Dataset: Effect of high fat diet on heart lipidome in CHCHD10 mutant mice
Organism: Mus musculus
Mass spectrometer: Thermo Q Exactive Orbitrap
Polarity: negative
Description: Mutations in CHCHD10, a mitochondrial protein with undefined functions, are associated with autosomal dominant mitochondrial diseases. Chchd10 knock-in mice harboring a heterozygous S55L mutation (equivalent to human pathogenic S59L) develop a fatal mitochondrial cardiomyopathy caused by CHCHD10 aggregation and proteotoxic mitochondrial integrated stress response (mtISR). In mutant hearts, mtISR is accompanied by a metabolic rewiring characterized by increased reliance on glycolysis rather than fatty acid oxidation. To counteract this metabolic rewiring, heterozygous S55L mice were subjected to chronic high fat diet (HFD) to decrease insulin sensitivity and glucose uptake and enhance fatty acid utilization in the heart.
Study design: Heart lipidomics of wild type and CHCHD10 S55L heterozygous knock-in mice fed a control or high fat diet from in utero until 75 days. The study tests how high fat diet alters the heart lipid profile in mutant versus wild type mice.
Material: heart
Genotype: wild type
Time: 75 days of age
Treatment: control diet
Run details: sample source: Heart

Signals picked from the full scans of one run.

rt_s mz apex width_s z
120 583.0959 1.6e5 6 -
120 315.0714 1.5e5 9 -
120 374.0366 1.5e5 5 -
120 723.9578 1.4e5 5 -
120 732.8767 1.4e5 5 -
120 657.0074 1.3e5 6 -
120 306.0854 8.3e4 3 -
120 619.0505 6.6e4 7 -
121 630.1214 5.6e5 6 -
121 336.0914 5.6e5 6 -
121 298.0698 5.4e5 16 -
121 436.0981 5.0e5 7 1
121 680.0736 4.6e5 5 -
121 268.0706 3.8e5 8 -
121 282.0845 3.6e5 8 -
121 718.0298 3.3e5 6 -
121 535.1546 2.8e5 7 -
121 498.0320 2.7e5 8 -
121 452.0829 2.6e5 7 -
121 420.1252 2.5e5 7 -
121 398.1431 2.4e5 6 -
121 334.0755 2.2e5 5 -
121 509.9695 2.0e5 7 -
121 280.0108 1.8e5 8 -
121 672.9404 1.7e5 7 -
121 636.1755 1.6e5 5 -
121 702.0557 1.5e5 6 -
121 520.0599 1.2e5 7 -
121 634.0412 1.2e5 9 -
121 760.0395 1.2e5 7 -
121 407.0987 1.2e5 3 -
121 895.8471 1.1e5 7 -
122 389.1316 3.6e5 10 -
122 372.1048 2.8e5 5 -
122 295.9848 2.0e5 8 -
122 573.1103 2.0e5 3 -
122 242.0786 1.9e5 15 -
122 365.0503 1.8e5 10 -
122 414.1268 1.6e5 7 -
122 306.0581 1.3e5 7 -
122 236.4785 1.1e5 8 -
122 352.0821 9.6e4 3 -
122 412.1590 8.1e4 8 -
123 289.0678 5.6e5 8 -
123 226.9965 5.0e5 8 -
123 287.0019 4.4e5 7 -
123 265.0192 4.1e5 6 -
123 316.0344 3.4e5 6 -
123 266.0896 2.6e5 7 -
123 276.0407 2.5e5 7 -
123 228.9935 2.0e5 7 -
123 298.0016 1.5e5 5 -
123 209.0666 1.4e5 5 -
123 403.0063 1.2e5 9 -
123 523.1576 1.1e5 6 -
123 348.0609 8.9e4 9 -
123 230.0072 8.0e4 10 -
125 248.0400 3.3e5 5 -
125 298.0237 2.9e5 7 -
125 219.0148 2.1e5 33 -
125 785.1535 1.0e5 13 -
125 239.0773 7.0e4 7 -
125 445.0168 6.6e4 11 -
125 253.0930 6.6e4 5 -
125 249.0615 6.3e4 6 -
125 347.0180 5.9e4 11 -
125 210.9828 5.8e4 5 -
125 288.0837 5.7e4 6 -
126 281.0514 4.5e5 6 -
126 263.0410 4.1e5 13 1
126 247.0631 3.3e5 6 -
126 269.0880 3.1e5 13 1
126 332.0965 3.0e5 7 -
126 357.1058 2.0e5 13 -
126 379.0874 1.4e5 6 -
126 462.1737 1.3e5 7 -
127 277.0737 6.1e5 7 -
127 231.0318 4.4e5 7 -
127 236.0210 4.0e5 7 -
127 343.1179 3.3e5 8 1
127 395.0611 2.3e5 6 -
127 258.0499 2.1e5 7 -
127 276.0774 1.5e5 8 -
127 273.0496 1.5e5 7 -
127 274.0337 1.2e5 9 -
127 392.1195 1.1e5 8 -
127 370.1368 1.1e5 6 -
127 316.1211 9.3e4 6 -
127 230.0354 9.1e4 6 -
127 437.2142 8.7e4 5 -
127 257.0757 8.4e4 8 -
127 254.0801 7.6e4 7 -
127 342.0882 6.7e4 7 -
127 346.0907 6.6e4 5 -
127 245.0480 6.2e4 5 -
127 560.0806 5.8e4 17 -
127 231.0877 5.5e4 76 -
128 201.0381 1.6e5 7 -
128 364.1070 1.3e5 8 -
128 224.9576 1.3e5 9 -
128 216.0685 5.6e4 6 -
129 359.1251 1.2e5 9 1
129 243.0681 7.0e4 5 -
129 560.2764 6.1e4 8 -
129 221.0125 5.8e4 8 -
130 277.1229 4.4e5 8 1
130 313.0992 1.7e5 15 -
130 402.1377 8.2e4 7 -
130 331.0843 7.6e4 8 -
130 391.1165 7.2e4 7 -
132 323.0986 2.8e5 8 1
132 355.1104 2.1e5 8 -
132 409.1654 1.4e5 8 1
132 444.1485 1.1e5 8 -
132 233.0668 9.0e4 8 -
132 319.1334 8.4e4 7 -
132 271.0405 7.3e4 7 -
132 433.1266 6.8e4 7 -
132 279.0722 6.1e4 9 -
132 367.1547 6.0e4 8 -
133 269.0436 2.1e5 8 -
135 329.1908 8.8e4 7 1
135 298.9433 6.9e4 6 -
135 514.2849 5.5e4 8 -
138 659.3960 6.3e4 8 -
142 329.1149 9.5e4 10 1
146 369.2287 1.6e5 12 1
146 341.1152 7.2e4 11 1
147 228.1608 1.4e5 10 1
154 313.1202 7.4e4 28 1
156 497.1684 8.5e4 20 1
158 447.1352 9.6e4 10 1
158 280.1922 6.2e4 13 1
162 329.2340 1.3e5 10 1
184 469.3655 1.6e5 11 1
185 532.3614 1.1e5 11 1
186 270.2080 8.8e4 10 1
191 581.2420 8.5e4 12 1
197 499.2605 1.8e5 10 1
197 488.2386 7.5e4 11 -
199 410.2221 4.3e5 7 1
199 785.4755 1.7e5 7 1
199 464.2774 1.2e5 10 1
200 472.2227 6.7e4 8 1
208 329.0475 6.0e5 9 1
208 375.0530 2.1e5 9 1
208 392.0434 1.3e5 9 1
208 365.0241 1.1e5 10 1
213 581.2419 2.0e5 11 1
222 243.1969 7.9e4 13 1
222 432.2973 6.6e4 13 1
227 431.1847 2.7e5 9 1
227 448.1751 1.3e5 9 1
227 421.1561 1.2e5 9 1
233 661.2776 1.0e5 12 1
236 382.1312 5.6e4 18 1
238 350.1260 7.4e4 10 1
242 484.3401 1.2e5 10 1
242 467.3497 8.3e4 11 1
249 458.3132 1.0e5 15 1
250 269.2127 1.2e5 16 1
250 390.2406 1.2e5 10 1
260 590.2511 1.1e5 10 1
261 610.3178 9.0e4 10 1
263 539.2567 7.0e4 11 1
265 609.2987 6.4e4 12 -
267 586.3156 8.5e4 17 1
268 739.2483 2.7e5 8 1
268 704.2680 1.8e5 10 1
268 703.2500 1.3e5 8 -
268 807.2364 6.1e4 10 1
268 755.2224 6.0e4 7 -
268 1261.5669 5.5e4 8 1
269 749.2471 1.8e5 10 1
269 755.2643 1.5e5 10 1
269 1239.5848 1.5e5 6 1
269 817.2346 8.3e4 10 1
269 719.2137 7.7e4 10 1
269 771.2386 7.0e4 8 -
269 677.2477 6.5e4 10 1
269 295.2279 6.0e4 11 1
270 396.1463 2.1e5 21 1
272 498.3551 6.3e5 10 1
272 481.3648 5.0e5 8 1
272 544.2684 1.9e5 8 1
272 379.1562 1.6e5 12 -
272 471.3359 1.2e5 8 -
272 239.1653 1.0e5 7 1
273 522.2626 1.7e5 8 1
273 747.5360 6.7e4 6 1
274 431.1281 5.9e4 13 1
275 309.1745 1.8e5 8 1
275 455.2422 6.0e4 8 1
276 215.1653 1.6e5 9 1
276 663.2763 1.0e5 8 1
278 279.1638 1.4e5 9 1
279 555.2734 3.2e5 9 1
281 645.3056 2.1e5 9 1
283 512.3000 1.7e5 9 1
286 562.3160 5.3e5 10 1
291 481.2576 1.6e5 16 1
291 531.2737 1.3e5 10 1
295 353.2007 9.6e4 10 -
297 563.2563 3.7e5 12 1
299 564.2962 1.2e5 6 1
299 575.2606 9.0e4 8 1
299 537.2770 6.4e4 9 -
300 794.2599 6.4e4 13 -
301 810.2764 2.2e5 12 -
301 474.2625 1.9e5 9 1
301 828.2491 1.1e5 9 1
302 1247.6496 6.5e5 7 1
302 748.3055 5.5e5 10 1
302 758.2614 3.6e5 9 1
302 732.2894 3.6e5 13 -
302 1264.6325 1.9e5 7 1
302 764.2813 1.8e5 13 -
302 762.2561 1.5e5 9 -
302 1309.6182 1.3e5 7 1
302 1074.6043 1.3e5 7 -
302 1237.6192 1.1e5 8 -
302 726.3108 1.1e5 6 -
302 878.5008 9.6e4 7 -
302 799.2642 9.5e4 8 -
302 315.2540 7.6e4 8 -
303 742.2887 5.1e5 10 1
303 485.0687 3.5e5 7 1
303 1196.6534 3.2e5 8 1
303 1231.6330 3.0e5 7 1
303 656.3570 1.9e5 8 1
303 1299.6206 1.7e5 6 1
303 1263.6228 1.3e5 8 -
303 914.3720 1.1e5 10 -
303 657.3236 9.9e4 5 -
303 700.3459 9.7e4 12 1
303 1377.6057 8.3e4 6 -
303 410.2367 8.1e4 8 -
303 611.9438 7.3e4 9 -
303 1079.6331 7.2e4 8 -
303 327.2329 6.7e4 10 -
303 713.2825 5.5e4 10 -
304 696.2916 4.9e5 10 -
304 1169.6320 2.0e5 7 1
304 670.2895 2.0e5 12 1
304 1315.6368 1.9e5 7 1
304 757.2559 1.6e5 10 -
304 713.3774 1.5e5 7 -
304 800.2761 1.4e5 14 -
304 397.2263 1.1e5 8 -
304 691.3408 1.1e5 10 1
304 816.2921 9.7e4 14 -
304 878.2631 8.5e4 14 -
304 1331.6097 8.4e4 8 1
304 749.2781 7.9e4 14 1
304 699.3632 7.6e4 9 -
304 1327.5935 7.2e4 7 -
304 557.2878 7.0e4 6 -
305 645.3046 2.9e5 7 1
305 697.3093 2.8e5 13 1
305 271.2279 2.3e5 15 1
305 652.3257 2.0e5 6 1
305 826.2483 1.6e5 12 1
305 233.1544 1.5e5 19 -
305 733.2934 1.2e5 12 -
305 765.2939 1.1e5 14 -
305 811.2797 1.1e5 9 -
305 825.2441 8.8e4 10 -
305 253.2172 8.0e4 6 -
305 722.2595 5.5e4 14 -
307 386.2370 6.1e5 7 1
307 241.1808 2.2e5 8 -
307 460.3279 1.5e5 16 -
307 784.2622 5.9e4 13 -
307 727.2974 5.9e4 6 -
308 441.2524 6.0e4 6 -
308 832.2669 6.0e4 13 -
309 892.5166 2.1e5 12 1
309 393.1717 1.9e5 7 1
310 570.2833 4.1e5 9 -
310 410.1618 1.7e5 9 -
311 575.2602 9.3e4 5 -
311 294.1791 5.6e4 19 -
312 1159.5972 2.3e5 9 1
312 673.3067 7.7e4 5 -
312 1566.9629 7.1e4 19 -
314 295.2276 5.7e5 12 1
314 654.2365 4.4e5 16 -
314 653.3016 3.4e5 8 1
314 868.5163 1.7e5 8 1
314 580.3001 1.6e5 10 -
314 718.2886 1.5e5 12 -
314 424.2472 1.3e5 6 -
314 1223.6494 1.2e5 6 -
314 736.2615 1.1e5 13 -
315 1155.6619 4.8e5 7 1
315 578.3016 4.2e5 10 -
315 1135.5966 3.6e5 9 1
315 1131.6626 3.4e5 12 1
315 644.2360 2.5e5 19 -
315 1592.8929 2.1e5 7 1
315 523.9609 1.7e5 13 -
315 1032.5579 1.6e5 5 -
315 1199.6490 1.1e5 8 -
315 734.2598 1.1e5 9 -
316 622.2547 6.3e5 14 1
316 640.3254 5.4e5 7 1
316 327.2328 4.4e5 7 1
316 850.4702 3.1e5 8 1
316 669.2029 2.4e5 8 1
316 672.2076 1.9e5 10 1
316 608.2573 1.9e5 6 -
316 624.2016 1.9e5 9 -
316 665.2059 1.7e5 8 -
316 323.1895 1.6e5 6 -
316 450.2628 1.6e5 5 -
316 622.1764 1.5e5 7 -
316 1574.8473 1.5e5 5 -
316 303.2326 1.5e5 7 -
316 1087.5192 1.5e5 6 1
316 624.1747 1.4e5 3 -
316 614.2476 1.2e5 9 -
317 640.3022 2.9e5 12 1
317 611.3130 2.8e5 9 -
317 1017.5947 2.7e5 9 -
317 478.2935 1.8e5 10 -
317 469.2572 1.7e5 7 -
317 716.3062 1.5e5 7 -
317 524.5882 1.5e5 9 -
317 722.2231 1.5e5 17 -
317 672.2905 1.5e5 12 -
317 655.2399 1.3e5 19 -
317 1152.5834 1.2e5 7 -
317 725.5433 1.2e5 6 -
317 711.2117 1.1e5 8 1
317 872.4519 1.0e5 9 -
317 625.2303 1.0e5 17 -
317 1081.6468 9.9e4 6 -
317 708.2889 5.7e4 8 -
318 293.1767 4.0e5 28 -
318 660.2532 3.5e5 20 1
318 571.2887 2.3e5 8 -
318 608.2374 2.3e5 19 -
318 509.2657 1.9e5 6 -
318 582.2359 1.9e5 21 -
318 579.3049 1.4e5 12 -
318 1139.5312 1.3e5 14 -
318 606.3015 1.3e5 10 -
318 724.3049 1.3e5 12 -
318 1151.5722 9.3e4 8 -
318 677.2425 8.1e4 3 -
319 645.2408 9.7e4 13 -
319 666.2095 7.0e4 14 -
321 231.9315 2.8e5 34 -
321 565.2729 2.6e5 9 1
321 279.2327 7.1e4 6 -
321 293.2120 5.6e4 12 -
322 241.1808 5.9e5 7 1
322 486.3433 5.0e5 13 1
322 616.3020 3.7e5 7 -
322 555.3045 2.1e5 9 -
322 343.2276 2.1e5 9 1
322 1107.6626 1.9e5 9 1
322 700.3053 1.8e5 6 -
322 712.2611 9.5e4 8 -
322 716.2783 6.8e4 5 -
323 533.2879 3.5e5 7 1
323 554.3016 3.4e5 9 -
323 1083.6622 3.2e5 6 1
323 1111.5978 2.6e5 8 1
323 648.2916 1.5e5 7 -
323 844.5169 1.3e5 7 -
323 1151.6489 1.0e5 5 -
323 393.1717 9.5e4 15 -
323 709.2537 8.7e4 7 -
323 728.2402 7.4e4 16 -
323 309.1696 6.8e4 8 -
323 710.2606 6.6e4 7 -
324 297.2433 5.8e5 14 1
324 557.2873 2.8e5 6 1
324 291.1601 1.9e5 13 1
324 676.2266 1.2e5 20 -
324 554.3268 7.4e4 13 -
324 762.2761 7.4e4 5 -
325 1094.6285 1.5e5 6 -
325 1128.5826 9.2e4 8 1
325 1133.6743 7.8e4 9 -
325 1544.8929 7.4e4 3 -
325 604.3184 7.0e4 7 -
325 249.9778 6.9e4 15 -
326 654.3410 2.9e5 6 1
326 682.3333 1.6e5 9 1
326 616.3259 1.2e5 7 -
326 303.2327 1.0e5 8 -
326 265.1478 9.7e4 41 -
326 1070.6249 8.3e4 6 -
326 558.2366 8.2e4 10 -
326 538.2953 5.6e4 8 -
328 647.3199 3.8e5 7 1
328 433.2359 3.4e5 8 1
328 1001.5638 3.2e5 6 1
